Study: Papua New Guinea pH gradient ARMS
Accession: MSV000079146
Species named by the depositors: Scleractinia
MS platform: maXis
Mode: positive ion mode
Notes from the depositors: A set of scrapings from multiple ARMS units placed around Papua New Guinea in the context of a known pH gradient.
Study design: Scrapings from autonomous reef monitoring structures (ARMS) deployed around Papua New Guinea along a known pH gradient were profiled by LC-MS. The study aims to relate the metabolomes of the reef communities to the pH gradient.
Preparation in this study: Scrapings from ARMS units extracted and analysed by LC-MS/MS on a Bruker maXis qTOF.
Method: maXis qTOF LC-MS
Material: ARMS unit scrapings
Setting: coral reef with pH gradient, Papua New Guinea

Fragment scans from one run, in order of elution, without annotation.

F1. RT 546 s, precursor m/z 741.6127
107.9649 | 11;
158.9642 | 12;
200.9508 | 12;
226.9519 | 15;
247.2056 | 14;
268.9379 | 14;
303.2234 | 11;
320.8521 | 13;
336.9289 | 23;
377.2867 | 11;
380.3101 | 13;
387.2476 | 11;
401.9295 | 11;
404.9228 | 17;
447.9006 | 10;
462.3012 | 10;
462.8791 | 9;
472.9033 | 25;
473.8273 | 10;
483.3095 | 15;
491.2560 | 10;
537.3070 | 9;
541.3696 | 9;
566.3223 | 12;
642.2410 | 15;
705.5150 | 9;
739.4672 | 15;
741.6166 | 100

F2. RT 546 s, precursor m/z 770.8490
133.0890 | 18;
158.9541 | 13;
159.1097 | 14;
184.0728 | 36;
192.9472 | 14;
226.9514 | 100;
239.9686 | 16;
294.9514 | 14;
297.1788 | 20;
341.3573 | 14;
355.2515 | 17;
362.9268 | 96;
363.1989 | 14;
363.9389 | 13;
430.9138 | 47;
431.9165 | 18;
473.3336 | 14;
489.2561 | 19;
566.8796 | 17;
595.3329 | 15;
634.8635 | 13;
635.3165 | 18;
636.4340 | 15;
637.2747 | 13;
699.3912 | 14;
705.2825 | 16;
767.3279 | 16;
767.4382 | 16

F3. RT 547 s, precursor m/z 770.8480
133.0938 | 12;
158.9642 | 8;
158.9845 | 10;
177.1119 | 10;
181.1954 | 12;
200.9517 | 9;
226.9499 | 100;
228.9657 | 10;
233.0704 | 8;
283.1655 | 8;
294.9348 | 8;
301.2138 | 8;
303.0022 | 10;
329.2485 | 10;
339.0819 | 10;
362.9261 | 35;
415.1520 | 11;
430.9122 | 17;
433.3473 | 8;
441.2629 | 8;
458.4035 | 9;
462.0367 | 8;
498.8427 | 8;
523.2525 | 8;
567.8492 | 8;
637.2690 | 25;
638.3006 | 11;
661.2638 | 11

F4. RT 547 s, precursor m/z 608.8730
123.0377 | 19;
129.9848 | 12;
158.9669 | 13;
185.0086 | 15;
200.9509 | 100;
201.0025 | 19;
201.9545 | 13;
215.1796 | 14;
217.2016 | 19;
225.1362 | 15;
235.1288 | 17;
277.1894 | 17;
285.2356 | 12;
336.9264 | 25;
339.0453 | 17;
351.2572 | 19;
359.2318 | 12;
378.9436 | 15;
424.2357 | 13;
541.2872 | 14;
545.3555 | 13;
547.2614 | 14;
576.8908 | 13;
578.2635 | 14;
591.2707 | 12;
606.3979 | 14;
607.2823 | 21;
607.3473 | 14

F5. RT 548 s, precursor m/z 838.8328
158.9613 | 26;
226.9532 | 29;
294.9438 | 29;
352.9146 | 19;
362.9258 | 65;
363.9237 | 17;
420.8966 | 12;
423.2190 | 14;
430.9151 | 100;
467.2137 | 15;
479.3144 | 16;
498.9019 | 29;
499.2374 | 17;
500.9019 | 12;
503.3502 | 12;
535.3113 | 16;
566.8101 | 15;
566.9007 | 25;
567.2650 | 17;
637.2684 | 18;
702.8796 | 11;
702.9219 | 13;
723.3773 | 15;
743.3555 | 17;
756.5006 | 11;
770.8601 | 15;
833.0508 | 13;
835.7814 | 15

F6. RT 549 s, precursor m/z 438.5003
173.0746 | 14;
186.2148 | 12;
214.2519 | 11;
226.9502 | 16;
242.2771 | 11;
242.9405 | 10;
294.8811 | 7;
294.9461 | 6;
309.2204 | 8;
371.1806 | 16;
371.9939 | 12;
375.4141 | 8;
392.2610 | 9;
422.3637 | 11;
423.3705 | 10;
435.3041 | 7;
435.6945 | 6;
436.1932 | 13;
438.5036 | 100

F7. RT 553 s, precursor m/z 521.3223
142.9378 | 36;
144.9430 | 7;
184.0943 | 8;
200.9517 | 10;
215.1528 | 6;
226.9459 | 6;
238.1806 | 9;
249.1618 | 8;
252.9743 | 10;
270.9781 | 10;
315.1351 | 9;
334.2682 | 5;
337.9204 | 8;
382.2781 | 8;
393.3098 | 9;
395.2937 | 5;
413.2716 | 9;
415.9867 | 8;
441.3538 | 6;
451.3691 | 6;
452.2744 | 6;
461.3386 | 7;
514.2041 | 7;
518.3779 | 6;
519.2120 | 6;
519.3458 | 6;
519.4025 | 6;
521.3258 | 100

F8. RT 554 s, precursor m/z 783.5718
226.9494 | 13;
239.0814 | 6;
243.9464 | 8;
265.9532 | 6;
337.9460 | 7;
359.2045 | 6;
363.9272 | 6;
378.9098 | 6;
384.2064 | 5;
393.2976 | 100;
394.3044 | 17;
395.2997 | 19;
397.2429 | 7;
404.8973 | 6;
404.9312 | 13;
409.2881 | 8;
410.2711 | 8;
413.2669 | 69;
414.2673 | 15;
420.2719 | 6;
424.3331 | 6;
446.9127 | 7;
457.4016 | 6;
556.8994 | 8;
637.2622 | 5;
645.4977 | 11;
650.2899 | 5;
781.6052 | 7

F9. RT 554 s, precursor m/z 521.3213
142.9377 | 59;
144.9350 | 13;
158.9666 | 9;
163.1006 | 7;
179.0662 | 9;
200.9489 | 15;
238.2544 | 6;
240.0918 | 7;
242.9465 | 8;
251.0251 | 7;
265.9662 | 8;
311.1199 | 8;
315.1365 | 15;
336.9358 | 6;
356.0657 | 8;
360.2426 | 4;
362.3269 | 5;
375.2249 | 6;
394.2893 | 5;
395.2542 | 6;
451.2719 | 6;
452.3167 | 6;
504.3058 | 7;
518.9445 | 4;
519.2982 | 6;
519.3869 | 14;
519.4615 | 3;
521.3241 | 100

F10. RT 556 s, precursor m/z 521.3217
124.0483 | 8;
142.9368 | 36;
144.9356 | 8;
160.9525 | 7;
181.1227 | 9;
189.0854 | 8;
200.9569 | 17;
204.0779 | 7;
217.0252 | 8;
231.0569 | 11;
238.1469 | 8;
251.9467 | 6;
254.9185 | 6;
255.0106 | 10;
259.9283 | 9;
260.9947 | 8;
310.9445 | 8;
315.1289 | 9;
335.1312 | 10;
349.9001 | 7;
385.1784 | 9;
413.2555 | 12;
451.2466 | 7;
453.3036 | 6;
458.3428 | 7;
481.3599 | 7;
519.3608 | 7;
521.3218 | 100

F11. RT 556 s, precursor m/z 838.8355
158.9629 | 16;
217.1102 | 15;
226.9500 | 93;
226.9880 | 18;
266.9636 | 14;
294.9354 | 14;
332.7745 | 13;
337.0430 | 14;
349.2303 | 16;
362.9252 | 83;
384.8973 | 12;
414.2716 | 17;
430.9149 | 100;
431.9217 | 21;
498.8999 | 35;
499.8911 | 13;
566.8889 | 47;
587.8685 | 13;
621.3566 | 13;
634.9055 | 14;
635.8865 | 20;
638.3077 | 26;
715.2906 | 15;
768.5023 | 13;
769.4901 | 13;
772.5515 | 16;
773.2708 | 12;
834.5906 | 13

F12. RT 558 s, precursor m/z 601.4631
187.1474 | 3;
189.1265 | 3;
200.9520 | 4;
203.1096 | 3;
214.1615 | 3;
216.9314 | 3;
224.1544 | 3;
226.9526 | 3;
242.9528 | 3;
249.1588 | 3;
262.9242 | 3;
265.9534 | 3;
277.1955 | 3;
293.1476 | 3;
326.8940 | 3;
327.2259 | 3;
328.9266 | 4;
330.2092 | 3;
360.3334 | 3;
390.2336 | 3;
420.9048 | 4;
438.4155 | 3;
477.2730 | 3;
521.3286 | 8;
522.3264 | 5;
523.3380 | 5;
599.4322 | 3;
601.4672 | 100

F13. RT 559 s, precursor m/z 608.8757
91.0545 | 9;
158.9649 | 16;
163.0804 | 9;
182.0076 | 10;
192.9942 | 11;
194.1238 | 12;
200.9510 | 100;
226.8711 | 9;
226.9512 | 19;
270.9704 | 11;
283.0612 | 10;
285.0099 | 9;
294.9479 | 16;
310.9221 | 12;
325.2086 | 11;
329.1071 | 9;
332.2919 | 9;
336.9259 | 28;
337.2441 | 9;
337.9352 | 8;
362.9345 | 12;
379.1831 | 10;
437.1621 | 9;
485.9205 | 12;
490.2998 | 10;
547.4246 | 9;
589.4330 | 9;
606.4213 | 9

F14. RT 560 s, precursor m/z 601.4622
158.9614 | 18;
167.0072 | 11;
174.9409 | 8;
191.0276 | 12;
197.9745 | 10;
200.9499 | 19;
226.9529 | 26;
250.1364 | 9;
259.9120 | 8;
261.0940 | 11;
274.1847 | 10;
297.1748 | 10;
330.2521 | 8;
332.8249 | 8;
335.2583 | 9;
337.0389 | 12;
362.9305 | 10;
381.2664 | 9;
396.8855 | 11;
430.9049 | 8;
483.1468 | 10;
522.3361 | 9;
527.3741 | 12;
544.4477 | 10;
555.4197 | 8;
569.4276 | 9;
599.3605 | 10;
601.4664 | 100

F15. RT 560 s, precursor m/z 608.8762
129.9884 | 16;
159.9742 | 15;
197.9689 | 11;
200.9514 | 100;
200.9848 | 10;
201.9481 | 12;
223.1006 | 10;
226.9496 | 32;
236.1361 | 12;
236.9840 | 16;
239.9620 | 14;
265.9919 | 18;
270.9713 | 14;
284.1366 | 12;
286.9783 | 18;
310.9300 | 11;
316.1985 | 12;
321.1439 | 13;
336.9259 | 31;
340.2067 | 14;
378.9110 | 12;
379.1360 | 10;
386.1824 | 15;
388.8661 | 11;
401.2667 | 13;
514.2441 | 11;
606.6997 | 11;
607.3028 | 12

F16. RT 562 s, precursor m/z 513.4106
111.0952 | 4;
158.9660 | 4;
175.0806 | 4;
200.9456 | 2;
201.9597 | 3;
216.8962 | 3;
226.9489 | 3;
244.9390 | 1;
255.7325 | 2;
260.8693 | 3;
273.1447 | 2;
279.0540 | 4;
304.3055 | 2;
311.1239 | 2;
311.1796 | 5;
321.8615 | 4;
404.6590 | 4;
431.7817 | 2;
443.3295 | 3;
456.3382 | 3;
493.5528 | 3;
507.9594 | 1;
508.0850 | 2;
509.0904 | 2;
510.8206 | 1;
511.3425 | 3;
513.4120 | 100

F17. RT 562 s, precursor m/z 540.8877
106.9499 | 9;
158.9591 | 23;
173.0746 | 10;
174.9464 | 8;
177.0824 | 11;
185.1137 | 10;
200.9515 | 100;
201.2335 | 4;
201.9484 | 7;
203.1663 | 5;
209.0778 | 12;
226.9545 | 17;
267.0579 | 7;
270.9651 | 10;
270.9880 | 8;
287.2586 | 8;
310.9358 | 17;
312.1458 | 9;
336.9188 | 22;
378.9156 | 7;
385.1823 | 14;
432.8410 | 4;
472.2601 | 9;
483.3792 | 6;
486.8553 | 5;
539.2691 | 14

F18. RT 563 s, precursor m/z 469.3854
109.0989 | 6;
119.0874 | 8;
184.8945 | 5;
197.9747 | 6;
200.9584 | 14;
223.1306 | 6;
233.0942 | 6;
237.9627 | 7;
244.2045 | 7;
265.9598 | 6;
301.8214 | 2;
329.2478 | 6;
423.1246 | 6;
429.3123 | 8;
466.5255 | 6;
467.8030 | 6;
469.3845 | 100

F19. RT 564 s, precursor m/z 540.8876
112.0475 | 11;
129.0540 | 11;
129.9895 | 29;
134.9991 | 10;
158.9641 | 10;
174.9544 | 7;
197.9665 | 11;
200.9509 | 100;
201.9514 | 8;
211.0278 | 7;
222.0114 | 10;
226.9552 | 14;
231.1357 | 6;
235.1285 | 9;
244.9299 | 7;
252.8638 | 7;
285.2520 | 8;
301.2169 | 6;
326.1498 | 9;
336.9373 | 10;
337.0945 | 12;
369.2011 | 6;
405.3843 | 7;
495.1905 | 11;
497.2741 | 9;
506.3733 | 7;
507.3052 | 14;
538.6135 | 5

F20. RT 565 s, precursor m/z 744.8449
158.9584 | 31;
200.9483 | 40;
226.9530 | 43;
227.9515 | 22;
242.9194 | 16;
265.9500 | 16;
279.2237 | 18;
310.9165 | 17;
334.2574 | 14;
336.1923 | 19;
336.9258 | 100;
337.9315 | 25;
362.9189 | 24;
401.9292 | 19;
404.9158 | 18;
430.9179 | 16;
431.9183 | 18;
447.8971 | 15;
469.9165 | 16;
472.9001 | 68;
540.8893 | 31;
564.3300 | 16;
572.5242 | 17;
608.8793 | 17;
645.2502 | 16;
674.1702 | 19;
678.3259 | 19;
742.4874 | 14

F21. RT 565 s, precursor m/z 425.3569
135.1170 | 14;
137.0951 | 16;
149.1296 | 13;
153.1740 | 15;
160.9021 | 12;
181.0772 | 14;
200.9485 | 11;
206.0929 | 14;
207.0139 | 13;
213.1608 | 18;
289.1371 | 10;
293.1680 | 13;
331.2660 | 14;
357.1294 | 9;
381.2126 | 16;
385.1707 | 10;
421.8403 | 11;
423.2393 | 6;
423.3294 | 10;
425.3595 | 100

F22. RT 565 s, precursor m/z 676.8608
62.9754 | 19;
158.9640 | 22;
200.9499 | 32;
226.9518 | 42;
253.1264 | 17;
261.1009 | 17;
265.9618 | 23;
307.2043 | 17;
336.9260 | 100;
337.9242 | 16;
362.9334 | 19;
364.1514 | 22;
404.9146 | 83;
413.3042 | 16;
427.8497 | 15;
430.9075 | 15;
446.8860 | 18;
469.3583 | 23;
472.9110 | 83;
474.8327 | 17;
476.9122 | 18;
479.4015 | 19;
500.8350 | 19;
514.3036 | 16;
614.4113 | 17;
650.8789 | 18;
673.4469 | 29;
675.3219 | 16

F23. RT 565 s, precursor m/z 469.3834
121.0259 | 17;
129.9873 | 15;
187.1420 | 16;
197.9720 | 5;
198.9785 | 12;
200.9541 | 5;
201.1234 | 16;
259.1173 | 24;
306.2528 | 6;
367.2265 | 12;
402.1728 | 12;
466.3021 | 16;
467.3083 | 7;
467.3771 | 11;
469.3822 | 100

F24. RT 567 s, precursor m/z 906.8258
158.9645 | 22;
226.9509 | 39;
242.9248 | 18;
294.9353 | 15;
324.9932 | 15;
362.9323 | 50;
430.9124 | 100;
431.9177 | 14;
443.9330 | 20;
498.8930 | 65;
499.9020 | 28;
529.8318 | 14;
556.8611 | 15;
566.8800 | 18;
567.8884 | 18;
568.8917 | 14;
634.8710 | 27;
635.7960 | 20;
637.2621 | 17;
638.1617 | 14;
639.3890 | 16;
641.6102 | 17;
660.8323 | 18;
678.4915 | 15;
705.2705 | 20;
771.2574 | 15;
773.4477 | 18;
838.8791 | 16

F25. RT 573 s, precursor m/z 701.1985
158.9635 | 23;
200.9541 | 7;
226.9508 | 100;
294.9364 | 14;
305.1184 | 7;
336.9272 | 8;
362.9251 | 23;
364.9303 | 7;
430.9087 | 7;
535.3618 | 7;
562.2480 | 7;
567.8859 | 8;
582.8801 | 7;
622.7067 | 8;
623.1602 | 11;
625.1636 | 18;
625.8792 | 7;
635.2629 | 8;
637.2802 | 10;
651.1638 | 12;
653.1616 | 16;
681.5120 | 7;
683.1810 | 34;
684.1996 | 11;
685.1902 | 36;
686.1865 | 22;
687.2140 | 8;
701.2006 | 13

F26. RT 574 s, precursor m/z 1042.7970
216.9196 | 13;
226.9494 | 100;
228.9501 | 14;
294.9443 | 13;
362.9485 | 19;
363.9159 | 16;
430.9198 | 13;
498.8964 | 38;
499.9045 | 14;
566.8930 | 31;
567.8812 | 13;
568.8823 | 16;
634.8431 | 14;
637.3025 | 16;
642.4172 | 12;
676.8649 | 17;
702.8830 | 29;
702.9381 | 14;
770.8192 | 15;
770.8620 | 36;
774.2506 | 12;
838.8735 | 12;
843.2889 | 13;
909.3239 | 17;
910.3925 | 12;
959.4769 | 15;
965.4410 | 15;
1023.7474 | 14

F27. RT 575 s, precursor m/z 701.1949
152.9768 | 7;
158.9626 | 21;
164.0780 | 6;
164.9152 | 6;
226.9496 | 100;
227.9504 | 11;
243.9369 | 6;
254.9310 | 7;
279.1802 | 6;
294.9392 | 11;
299.1854 | 6;
320.8695 | 8;
336.9295 | 6;
362.9261 | 27;
416.1936 | 6;
430.9143 | 21;
462.9213 | 6;
499.0190 | 6;
562.2369 | 8;
567.8997 | 6;
575.1075 | 6;
620.2553 | 6;
631.4674 | 6;
651.1525 | 9;
683.1791 | 12;
685.1813 | 12;
686.1693 | 6;
701.2028 | 17

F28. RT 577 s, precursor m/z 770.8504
158.9612 | 19;
200.9595 | 11;
226.9545 | 100;
226.9943 | 11;
294.9444 | 18;
295.0695 | 9;
295.9453 | 10;
362.9259 | 70;
363.9222 | 19;
364.9353 | 16;
378.9046 | 10;
409.5022 | 11;
412.2049 | 12;
430.9162 | 64;
431.9189 | 9;
455.8586 | 11;
476.2829 | 11;
483.2881 | 9;
488.3898 | 10;
498.8959 | 11;
626.5076 | 10;
631.2988 | 12;
637.2838 | 16;
638.2986 | 15;
651.8855 | 10;
675.4221 | 9;
701.5093 | 9;
705.9175 | 10

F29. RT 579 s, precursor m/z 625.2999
158.9574 | 17;
164.9180 | 18;
175.1097 | 19;
200.9499 | 30;
226.9445 | 19;
228.9653 | 19;
250.1840 | 19;
268.9347 | 14;
284.2679 | 17;
285.0167 | 15;
293.1510 | 19;
352.9034 | 16;
357.1558 | 16;
404.9155 | 16;
462.8919 | 16;
482.8764 | 14;
501.2182 | 15;
551.2531 | 39;
552.2642 | 17;
565.2808 | 17;
578.2513 | 22;
580.2468 | 15;
593.2714 | 28;
594.2797 | 26;
623.2628 | 31;
623.3115 | 23;
623.3693 | 17;
625.2975 | 100

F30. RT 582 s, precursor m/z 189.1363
108.8995 | 13;
120.9624 | 16;
134.0965 | 100;
134.1402 | 8;
135.0962 | 14;
149.1211 | 36;
150.1227 | 15;
150.1448 | 19;
159.0871 | 16;
172.1125 | 10;
172.1308 | 16;
173.1076 | 17;
174.1130 | 21
